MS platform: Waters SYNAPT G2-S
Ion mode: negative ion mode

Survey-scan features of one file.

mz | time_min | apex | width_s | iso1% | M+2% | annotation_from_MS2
308.098 | 0.70 | 3.0e3 | 20 | - | - |
632.201 | 0.70 | 2.8e3 | 20 | - | - |
154.062 | 0.70 | 1.4e3 | 24 | - | - |
216.909 | 0.76 | 4.2e4 | 20 | - | - |
351.056 | 0.76 | 1.0e4 | 12 | - | - |
300.039 | 0.76 | 4.4e3 | 12 | - | - |
260.873 | 0.76 | 4.2e3 | 17 | - | - |
143.035 | 0.76 | 1.4e3 | 20 | - | - |
254.981 | 0.85 | 5.6e4 | 17 | - | - | C6H7O9S-
173.009 | 0.85 | 2.8e4 | 25 | - | - |
129.019 | 0.85 | 1.5e4 | 32 | - | - |
286.970 | 0.85 | 1.5e4 | 13 | - | - |
175.025 | 0.85 | 1.5e4 | 17 | - | - |
155.000 | 0.85 | 6.7e3 | 13 | - | - |
243.062 | 0.85 | 5.1e3 | 13 | - | - |
124.007 | 0.85 | 3.1e3 | 17 | - | - |
261.026 | 0.85 | 3.0e3 | 20 | - | - |
115.004 | 0.85 | 1.8e3 | 13 | - | - |
353.072 | 0.85 | 1.6e3 | 17 | - | - |
222.992 | 0.90 | 2.6e4 | 12 | - | - |
247.839 | 0.90 | 2.2e3 | 17 | - | - |
133.050 | 0.90 | 1.7e3 | 33 | - | - |
134.895 | 0.90 | 1.5e3 | 20 | - | - |
191.020 | 0.98 | 3.2e5 | 20 | - | - |
111.009 | 0.98 | 1.5e5 | 20 | 4 | - |
405.027 | 0.98 | 2.8e4 | 12 | - | - |
310.968 | 0.98 | 2.1e4 | 15 | 9 | - |
332.950 | 0.98 | 1.1e4 | 20 | - | - |
383.118 | 0.98 | 7.1e3 | 23 | - | - |
435.957 | 0.98 | 6.2e3 | 12 | - | - |
430.918 | 0.98 | 5.4e3 | 15 | - | - |
348.923 | 0.98 | 3.4e3 | 15 | - | - |
452.899 | 0.98 | 3.3e3 | 12 | - | - |
442.982 | 0.98 | 3.0e3 | 12 | - | - |
341.898 | 0.98 | 2.9e3 | 15 | - | - |
363.879 | 0.98 | 2.8e3 | 12 | - | - |
130.998 | 0.98 | 2.6e3 | 24 | - | - |
188.002 | 1.04 | 9.2e3 | 20 | - | - |
427.008 | 1.04 | 7.5e3 | 12 | - | - |
147.030 | 1.04 | 4.8e3 | 28 | - | - |
205.035 | 1.04 | 4.8e3 | 20 | - | - |
387.016 | 1.04 | 3.0e3 | 16 | - | - |
354.931 | 1.04 | 1.9e3 | 16 | - | - |
266.978 | 1.04 | 1.7e3 | 33 | - | - |
151.026 | 1.04 | 1.5e3 | 16 | - | - |
199.941 | 1.04 | 1.3e3 | 20 | - | - |
319.066 | 1.10 | 1.0e4 | 20 | 20 | - |
128.035 | 1.10 | 4.6e3 | 15 | - | - |
248.968 | 1.10 | 2.0e3 | 15 | - | - |
188.056 | 1.10 | 1.9e3 | 15 | - | - |
379.159 | 1.10 | 1.7e3 | 15 | - | - |
343.027 | 1.10 | 1.5e3 | 20 | - | - |
408.999 | 1.10 | 1.4e3 | 20 | - | - |
160.061 | 1.10 | 1.4e3 | 20 | - | - |
222.992 | 1.18 | 2.4e4 | 16 | - | - |
189.040 | 1.18 | 9.3e3 | 13 | - | - |
215.104 | 1.18 | 6.6e3 | 16 | - | - |
285.061 | 1.18 | 5.5e3 | 25 | - | - |
180.066 | 1.18 | 4.0e3 | 13 | - | - |
359.098 | 1.18 | 3.6e3 | 16 | - | - |
240.051 | 1.18 | 3.5e3 | 16 | - | - |
302.052 | 1.18 | 3.5e3 | 25 | - | - |
342.043 | 1.18 | 3.2e3 | 20 | - | - |
381.048 | 1.18 | 3.0e3 | 20 | - | - |
173.093 | 1.18 | 1.3e3 | 23 | - | - |
260.023 | 1.24 | 6.4e4 | 16 | 11 | 6 | C9H10NO6S-
225.063 | 1.24 | 2.3e4 | 16 | 11 | 2 |
282.005 | 1.24 | 2.1e4 | 16 | 10 | - |
197.068 | 1.24 | 1.9e4 | 16 | 7 | 2 |
221.066 | 1.24 | 1.6e4 | 13 | - | - |
192.981 | 1.24 | 1.3e4 | 21 | - | - |
117.019 | 1.24 | 5.5e3 | 16 | - | - |
190.965 | 1.24 | 4.2e3 | 20 | - | - |
214.017 | 1.24 | 4.0e3 | 16 | - | - |
161.046 | 1.24 | 3.6e3 | 25 | - | - |
379.971 | 1.24 | 2.5e3 | 16 | - | - |
301.054 | 1.24 | 2.3e3 | 16 | - | - |
154.062 | 1.24 | 1.9e3 | 16 | - | - |
199.007 | 1.24 | 1.6e3 | 16 | - | - |
257.076 | 1.24 | 1.3e3 | 12 | - | - |
361.075 | 1.24 | 1.3e3 | 12 | - | - |
263.022 | 1.32 | 7.1e3 | 16 | 16 | - |
265.093 | 1.32 | 2.2e3 | 20 | - | - |
183.050 | 1.32 | 1.5e3 | 23 | - | - |
232.028 | 1.37 | 1.2e4 | 20 | 11 | - | C8H10NO5S-
188.986 | 1.37 | 1.1e4 | 16 | - | - |
205.035 | 1.37 | 5.0e3 | 16 | - | - |
328.044 | 1.37 | 4.1e3 | 16 | 24 | - |
125.024 | 1.37 | 3.1e3 | 28 | - | - |
289.055 | 1.37 | 2.1e3 | 25 | - | - |
216.033 | 1.37 | 1.8e3 | 16 | - | - |
152.072 | 1.37 | 1.4e3 | 20 | - | - |
250.075 | 1.37 | 1.3e3 | 12 | - | - |
188.002 | 1.45 | 2.9e4 | 15 | 10 | - | C6H6NO4S-
324.072 | 1.45 | 7.0e3 | 15 | 13 | - |
202.018 | 1.45 | 5.2e3 | 23 | - | - |
229.069 | 1.45 | 2.5e3 | 12 | - | - |
103.040 | 1.45 | 2.4e3 | 20 | - | - |
108.045 | 1.45 | 2.1e3 | 15 | - | - |
300.987 | 1.45 | 1.7e3 | 36 | - | - |
307.066 | 1.45 | 1.4e3 | 12 | - | - |
182.045 | 1.51 | 1.8e4 | 25 | - | - |
138.056 | 1.51 | 9.8e3 | 16 | - | - |
204.981 | 1.51 | 9.7e3 | 36 | - | - |
180.053 | 1.51 | 7.9e3 | 16 | - | - |
142.051 | 1.51 | 7.7e3 | 16 | - | - |
144.067 | 1.51 | 6.4e3 | 20 | - | - |
102.056 | 1.51 | 1.3e3 | 20 | - | - |
319.067 | 1.57 | 1.2e4 | 15 | 20 | - |
215.104 | 1.57 | 1.1e4 | 15 | - | - |
230.049 | 1.57 | 6.9e3 | 16 | - | - |
173.093 | 1.57 | 1.7e3 | 20 | - | - |
143.035 | 1.57 | 1.3e3 | 23 | - | - |
181.037 | 1.65 | 9.5e4 | 25 | - | - |
383.119 | 1.65 | 2.8e4 | 16 | 16 | - |
138.031 | 1.65 | 5.8e3 | 16 | - | - |
385.062 | 1.65 | 3.1e3 | 12 | - | - |
405.102 | 1.65 | 2.8e3 | 16 | - | - |
129.020 | 1.65 | 2.6e3 | 20 | - | - |
174.956 | 1.65 | 1.6e3 | 25 | - | - |
218.997 | 1.70 | 5.6e4 | 24 | - | - | C7H7O6S-
220.976 | 1.70 | 5.6e3 | 20 | - | - |
283.068 | 1.70 | 4.0e3 | 20 | - | - |
246.044 | 1.70 | 2.5e3 | 16 | - | - |
289.055 | 1.70 | 2.3e3 | 16 | - | - |
165.042 | 1.78 | 1.2e5 | 12 | - | - |
227.997 | 1.78 | 5.6e4 | 13 | - | - | C8H6NO5S-
264.055 | 1.78 | 1.9e4 | 12 | - | - |
197.045 | 1.78 | 9.1e3 | 17 | - | - |
270.109 | 1.78 | 7.7e3 | 12 | - | - |
286.037 | 1.78 | 4.1e3 | 24 | - | - |
263.023 | 1.78 | 3.2e3 | 12 | - | - |
147.067 | 1.78 | 2.5e3 | 20 | - | - |
111.045 | 1.78 | 2.0e3 | 21 | - | - |
242.067 | 1.78 | 1.8e3 | 8 | - | - |
412.973 | 1.78 | 1.4e3 | 20 | - | - |
301.057 | 1.84 | 1.3e4 | 17 | - | - |
232.976 | 1.84 | 9.7e3 | 20 | - | - |
191.056 | 1.84 | 5.1e3 | 20 | - | - |
262.075 | 1.84 | 3.6e3 | 24 | - | - |
173.082 | 1.84 | 3.0e3 | 24 | - | - |
431.118 | 1.84 | 2.1e3 | 17 | - | - |
377.108 | 1.84 | 2.1e3 | 24 | - | - |
375.093 | 1.84 | 1.7e3 | 20 | - | - |
317.050 | 1.84 | 1.5e3 | 13 | - | - |
141.019 | 1.84 | 1.4e3 | 21 | - | - |
357.082 | 1.92 | 2.2e4 | 15 | 19 | - |
377.144 | 1.92 | 1.2e4 | 20 | 22 | - |
393.103 | 1.92 | 1.1e4 | 17 | - | - |
278.070 | 1.92 | 6.8e3 | 12 | - | - |
161.045 | 1.92 | 4.1e3 | 12 | - | - |
393.140 | 1.92 | 2.9e3 | 12 | - | - |
391.124 | 1.92 | 2.7e3 | 29 | - | - |
162.023 | 1.92 | 2.7e3 | 29 | - | - |
131.035 | 1.92 | 2.7e3 | 15 | - | - |
276.091 | 1.92 | 2.3e3 | 29 | - | - |
143.072 | 1.92 | 2.3e3 | 25 | - | - |
333.081 | 1.92 | 1.9e3 | 15 | - | - |
347.097 | 1.92 | 1.7e3 | 29 | - | - |
246.992 | 1.98 | 3.9e4 | 12 | - | - | C8H7O7S-
204.981 | 1.98 | 3.0e4 | 12 | - | - |
113.024 | 1.98 | 1.8e4 | 37 | 6 | - |
168.030 | 1.98 | 1.7e4 | 12 | - | - |
125.024 | 1.98 | 1.1e4 | 17 | - | - |
167.035 | 1.98 | 9.6e3 | 17 | - | - |
413.108 | 1.98 | 5.5e3 | 20 | - | - |
329.087 | 1.98 | 4.8e3 | 28 | - | - |
426.103 | 1.98 | 4.4e3 | 20 | - | - |
137.024 | 1.98 | 3.4e3 | 42 | - | - |
264.091 | 1.98 | 2.8e3 | 29 | - | - |
343.103 | 1.98 | 2.6e3 | 37 | - | - |
429.102 | 1.98 | 2.5e3 | 29 | - | - |
153.019 | 1.98 | 2.4e3 | 17 | - | - |
335.044 | 1.98 | 2.3e3 | 24 | - | - |
341.050 | 1.98 | 2.1e3 | 32 | - | - |
249.007 | 1.98 | 2.0e3 | 28 | - | - |
366.082 | 1.98 | 1.9e3 | 25 | - | - |
443.118 | 1.98 | 1.9e3 | 20 | - | - |
233.102 | 1.98 | 1.8e3 | 20 | - | - |
345.118 | 1.98 | 1.8e3 | 24 | - | - |
387.092 | 1.98 | 1.6e3 | 29 | - | - |
157.014 | 1.98 | 1.4e3 | 33 | - | - |
375.129 | 2.04 | 9.7e4 | 15 | 15 | - | C16H23O10-
194.046 | 2.04 | 7.9e4 | 12 | - | - | C9H8NO4-
230.997 | 2.04 | 5.7e4 | 20 | - | - |
233.012 | 2.04 | 5.6e4 | 12 | - | - |
150.056 | 2.04 | 2.7e4 | 15 | - | - |
363.166 | 2.04 | 2.2e4 | 15 | 15 | - |
258.992 | 2.04 | 2.0e4 | 15 | - | - |
151.040 | 2.04 | 1.7e4 | 29 | - | - |
543.134 | 2.04 | 1.5e4 | 20 | 22 | - |
267.098 | 2.04 | 1.0e4 | 24 | - | - |
389.104 | 2.04 | 8.9e3 | 15 | - | - |
145.050 | 2.04 | 6.8e3 | 25 | - | - |
427.123 | 2.04 | 6.1e3 | 12 | - | - |
165.019 | 2.04 | 5.3e3 | 20 | - | - |
379.160 | 2.04 | 5.1e3 | 37 | 17 | - |
433.044 | 2.04 | 4.8e3 | 15 | - | - |
415.123 | 2.04 | 4.7e3 | 20 | - | - |
227.104 | 2.04 | 4.6e3 | 20 | - | - |
324.116 | 2.04 | 4.2e3 | 32 | - | - |
153.055 | 2.04 | 4.1e3 | 20 | - | - |
359.098 | 2.04 | 3.9e3 | 20 | - | - |
135.045 | 2.04 | 3.9e3 | 32 | - | - |
565.116 | 2.04 | 2.7e3 | 20 | - | - |
187.061 | 2.04 | 2.5e3 | 24 | - | - |
217.108 | 2.04 | 2.4e3 | 34 | - | - |
342.083 | 2.04 | 2.3e3 | 24 | - | - |
355.066 | 2.04 | 1.9e3 | 25 | - | - |
429.137 | 2.04 | 1.9e3 | 45 | - | - |
305.085 | 2.04 | 1.8e3 | 24 | - | - |
437.108 | 2.04 | 1.7e3 | 41 | - | - |
232.028 | 2.04 | 1.7e3 | 20 | - | - |
417.140 | 2.04 | 1.6e3 | 41 | - | - |
195.030 | 2.04 | 1.5e3 | 33 | - | - |
199.061 | 2.04 | 1.5e3 | 25 | - | - |
385.076 | 2.04 | 1.5e3 | 42 | - | - |
372.098 | 2.04 | 1.4e3 | 20 | - | - |
201.077 | 2.04 | 1.4e3 | 17 | - | - |
188.987 | 2.12 | 1.6e6 | 13 | - | - | C6H5O5S-
109.030 | 2.12 | 2.1e5 | 17 | - | - |
121.030 | 2.12 | 1.3e5 | 24 | - | - |
303.018 | 2.12 | 7.4e4 | 17 | - | - |
181.051 | 2.12 | 3.4e4 | 13 | - | - |
361.150 | 2.12 | 3.3e4 | 17 | 15 | - |
326.088 | 2.12 | 1.4e4 | 25 | - | - |
305.034 | 2.12 | 8.5e3 | 17 | - | - |
220.062 | 2.12 | 6.8e3 | 54 | - | - |
119.050 | 2.12 | 5.5e3 | 20 | - | - |
291.054 | 2.12 | 5.1e3 | 25 | - | - |
217.017 | 2.12 | 4.9e3 | 17 | - | - |
292.086 | 2.12 | 3.5e3 | 12 | - | - |
387.129 | 2.12 | 1.8e3 | 29 | - | - |
274.987 | 2.12 | 1.8e3 | 24 | - | - |
261.008 | 2.18 | 3.6e5 | 17 | 8 | - |
230.013 | 2.18 | 3.0e4 | 20 | - | - | C8H8NO5S-
199.098 | 2.18 | 1.7e4 | 17 | - | - |
273.007 | 2.18 | 1.3e4 | 29 | - | - |
211.061 | 2.18 | 1.3e4 | 24 | - | - |
247.028 | 2.18 | 1.2e4 | 20 | - | - |
277.002 | 2.18 | 9.6e3 | 17 | - | - |
127.040 | 2.18 | 8.1e3 | 20 | - | - |
163.040 | 2.18 | 7.0e3 | 22 | - | - |
317.034 | 2.18 | 6.1e3 | 17 | - | - |
293.124 | 2.18 | 6.0e3 | 17 | - | - |
303.144 | 2.18 | 5.1e3 | 12 | - | - |
385.113 | 2.18 | 4.4e3 | 22 | - | - |
339.071 | 2.18 | 3.9e3 | 32 | - | - |
419.192 | 2.18 | 3.0e3 | 17 | - | - |
137.061 | 2.18 | 2.8e3 | 20 | - | - |
149.061 | 2.18 | 2.7e3 | 29 | - | - |
322.096 | 2.18 | 2.6e3 | 32 | - | - |
285.007 | 2.18 | 2.2e3 | 50 | - | - |
401.145 | 2.18 | 2.1e3 | 29 | - | - |
129.056 | 2.18 | 1.5e3 | 70 | - | - |
403.123 | 2.18 | 1.4e3 | 29 | - | - |
369.083 | 2.26 | 1.1e5 | 17 | - | - |
347.171 | 2.26 | 4.6e4 | 24 | - | - |
175.025 | 2.26 | 1.6e4 | 37 | 8 | - |
391.065 | 2.26 | 1.5e4 | 32 | - | - |
341.088 | 2.26 | 9.9e3 | 17 | - | - |
252.088 | 2.26 | 8.3e3 | 13 | - | - |
289.003 | 2.26 | 6.3e3 | 17 | - | - |
160.040 | 2.26 | 5.9e3 | 25 | - | - |
405.213 | 2.26 | 5.9e3 | 20 | - | - |
259.119 | 2.26 | 5.3e3 | 17 | - | - |
215.093 | 2.26 | 3.8e3 | 22 | - | - |
272.024 | 2.26 | 3.6e3 | 17 | - | - |
403.160 | 2.26 | 2.9e3 | 50 | - | - |
439.125 | 2.26 | 2.6e3 | 22 | - | - |
349.114 | 2.26 | 2.6e3 | 20 | - | - |
209.045 | 2.26 | 2.3e3 | 36 | - | - |
305.123 | 2.26 | 2.0e3 | 32 | - | - |
315.017 | 2.26 | 1.3e3 | 54 | - | - |
257.103 | 2.26 | 1.3e3 | 32 | - | - |
371.098 | 2.32 | 3.2e5 | 17 | 13 | - |
203.002 | 2.32 | 2.5e5 | 20 | - | - | C7H7O5S-
275.023 | 2.32 | 1.4e5 | 17 | 9 | - |
218.997 | 2.32 | 1.2e5 | 17 | - | - | C7H7O6S-
245.013 | 2.32 | 9.3e4 | 17 | - | - |
393.080 | 2.32 | 4.3e4 | 20 | - | - |
242.997 | 2.32 | 3.2e4 | 20 | - | - |
403.197 | 2.32 | 2.0e4 | 20 | 20 | - |
359.135 | 2.32 | 1.7e4 | 20 | 15 | - |
270.992 | 2.32 | 1.4e4 | 20 | - | - |
401.108 | 2.32 | 1.2e4 | 25 | - | - |
161.025 | 2.32 | 1.2e4 | 17 | - | - |
327.072 | 2.32 | 1.1e4 | 17 | - | - |
415.161 | 2.32 | 1.0e4 | 29 | - | - |
383.098 | 2.32 | 9.3e3 | 17 | - | - |
195.066 | 2.32 | 6.7e3 | 17 | - | - |
191.035 | 2.32 | 5.3e3 | 25 | - | - |
179.035 | 2.32 | 4.0e3 | 41 | - | - |
399.129 | 2.32 | 3.9e3 | 17 | - | - |
355.103 | 2.32 | 2.7e3 | 37 | - | - |
443.191 | 2.32 | 2.7e3 | 29 | - | - |
423.091 | 2.32 | 2.5e3 | 34 | - | - |
445.207 | 2.32 | 1.8e3 | 50 | - | - |
381.080 | 2.32 | 1.3e3 | 44 | - | - |
178.051 | 2.40 | 1.2e6 | 12 | 8 | - | C9H8NO3-
212.002 | 2.40 | 9.3e5 | 12 | - | - | C8H6NO4S-
145.062 | 2.40 | 3.9e5 | 12 | - | - |
399.165 | 2.40 | 3.6e4 | 20 | - | - |
250.072 | 2.40 | 3.2e4 | 25 | - | - |
289.038 | 2.40 | 3.1e4 | 12 | - | - |
215.002 | 2.40 | 7.4e3 | 24 | - | - |
246.991 | 2.40 | 6.2e3 | 15 | - | - |
383.045 | 2.40 | 4.8e3 | 20 | - | - |
206.082 | 2.40 | 4.7e3 | 25 | - | - |
165.056 | 2.40 | 3.8e3 | 20 | - | - |
255.088 | 2.40 | 3.6e3 | 37 | - | - |
306.102 | 2.40 | 2.2e3 | 45 | - | - |
209.082 | 2.40 | 2.0e3 | 20 | - | - |
525.124 | 2.40 | 2.0e3 | 24 | - | - |
419.155 | 2.40 | 1.8e3 | 45 | - | - |
341.033 | 2.40 | 1.4e3 | 37 | - | - |
317.123 | 2.40 | 1.4e3 | 25 | - | - |
287.023 | 2.46 | 3.1e5 | 12 | - | - |
241.119 | 2.46 | 8.7e4 | 17 | - | - |
207.066 | 2.46 | 1.9e4 | 20 | - | - |
401.180 | 2.46 | 1.7e4 | 17 | 18 | - |
171.066 | 2.46 | 1.1e4 | 17 | - | - |
222.078 | 2.46 | 5.3e3 | 34 | - | - |
335.134 | 2.46 | 4.2e3 | 20 | - | - |
167.035 | 2.46 | 2.8e3 | 25 | - | - |
361.113 | 2.46 | 1.6e3 | 41 | - | - |
213.077 | 2.46 | 1.6e3 | 41 | - | - |
331.102 | 2.46 | 1.5e3 | 70 | - | - |
371.133 | 2.52 | 1.7e4 | 15 | - | - |
373.112 | 2.52 | 1.2e4 | 24 | - | - |
331.049 | 2.52 | 8.0e3 | 15 | - | - |
357.118 | 2.52 | 5.7e3 | 32 | - | - |
395.094 | 2.52 | 5.2e3 | 15 | 13 | - |
415.032 | 2.52 | 5.0e3 | 25 | 21 | - |
230.013 | 2.52 | 5.0e3 | 29 | - | - | C8H8NO5S-
341.123 | 2.52 | 4.3e3 | 20 | - | - |
315.108 | 2.52 | 3.5e3 | 15 | - | - |
153.019 | 2.52 | 3.5e3 | 20 | - | - |
197.082 | 2.52 | 2.3e3 | 20 | - | - |
425.107 | 2.52 | 2.2e3 | 41 | - | - |
471.186 | 2.52 | 1.8e3 | 29 | - | - |
181.087 | 2.52 | 1.7e3 | 29 | - | - |
285.134 | 2.52 | 1.6e3 | 37 | - | - |
467.152 | 2.52 | 1.3e3 | 24 | - | - |
259.028 | 2.60 | 2.8e4 | 17 | - | - |
367.103 | 2.60 | 2.4e4 | 20 | 21 | - | C17H19O9-
257.012 | 2.60 | 1.4e4 | 13 | - | - |
393.049 | 2.60 | 8.9e3 | 12 | - | - |
271.028 | 2.60 | 8.4e3 | 20 | - | - |
177.055 | 2.60 | 5.5e3 | 17 | - | - |
329.123 | 2.60 | 3.4e3 | 17 | - | - |
435.090 | 2.60 | 2.6e3 | 20 | - | - |
179.071 | 2.60 | 2.4e3 | 17 | - | - |
127.076 | 2.60 | 2.1e3 | 33 | - | - |
449.107 | 2.60 | 1.3e3 | 57 | - | - |
387.165 | 2.66 | 7.1e4 | 24 | - | - |
201.113 | 2.66 | 2.2e4 | 17 | - | - |
343.139 | 2.66 | 1.5e4 | 17 | 20 | - |
455.153 | 2.66 | 6.4e3 | 13 | - | - |
193.036 | 2.66 | 5.6e3 | 37 | - | - |
199.098 | 2.66 | 4.8e3 | 21 | - | - |
229.017 | 2.66 | 2.8e3 | 17 | - | - |
425.180 | 2.66 | 2.1e3 | 20 | - | - |
237.075 | 2.66 | 2.0e3 | 42 | - | - |
301.038 | 2.66 | 1.6e3 | 36 | - | - |
339.107 | 2.66 | 1.5e3 | 20 | - | - |
273.043 | 2.66 | 1.4e3 | 21 | - | - |
245.139 | 2.66 | 1.3e3 | 28 | - | - |
345.155 | 2.74 | 6.5e5 | 17 | 14 | - | C16H25O8-
203.002 | 2.74 | 9.3e4 | 21 | - | - | C7H7O5S-
413.142 | 2.74 | 3.3e4 | 17 | - | - |
350.088 | 2.74 | 2.0e4 | 13 | 18 | - |
217.108 | 2.74 | 1.1e4 | 32 | - | - |
183.066 | 2.74 | 8.9e3 | 25 | - | - |
415.160 | 2.74 | 4.0e3 | 20 | - | - |
205.049 | 2.74 | 4.0e3 | 17 | - | - |
239.091 | 2.74 | 3.5e3 | 17 | - | - |
307.140 | 2.74 | 3.5e3 | 17 | - | - |
447.222 | 2.74 | 3.1e3 | 33 | 24 | - |
157.087 | 2.74 | 2.3e3 | 24 | - | - |
465.108 | 2.74 | 2.2e3 | 32 | - | - |
264.088 | 2.80 | 1.5e4 | 25 | - | - |
243.123 | 2.80 | 9.5e3 | 20 | 13 | - |
363.129 | 2.80 | 3.6e3 | 13 | - | - |
265.106 | 2.80 | 3.0e3 | 24 | - | - |
329.033 | 2.80 | 2.8e3 | 20 | - | - |
203.129 | 2.80 | 1.8e3 | 25 | - | - |
427.197 | 2.88 | 5.0e4 | 15 | 21 | - |
245.049 | 2.88 | 1.2e4 | 15 | - | - |
173.082 | 2.88 | 8.0e3 | 12 | - | - |
429.211 | 2.88 | 6.9e3 | 32 | 17 | - |
153.019 | 2.88 | 6.3e3 | 20 | - | - |
245.013 | 2.88 | 6.2e3 | 12 | - | - |
495.183 | 2.88 | 3.5e3 | 12 | - | - |
297.007 | 2.88 | 2.9e3 | 24 | - | - |
287.150 | 2.88 | 2.4e3 | 28 | - | - |
465.198 | 2.88 | 1.7e3 | 37 | - | - |
187.007 | 2.93 | 2.0e6 | 12 | 6 | 3 | C7H7O4S-
107.050 | 2.93 | 1.1e5 | 12 | 6 | - |
273.008 | 2.93 | 3.3e4 | 12 | 10 | - | C10H9O7S-
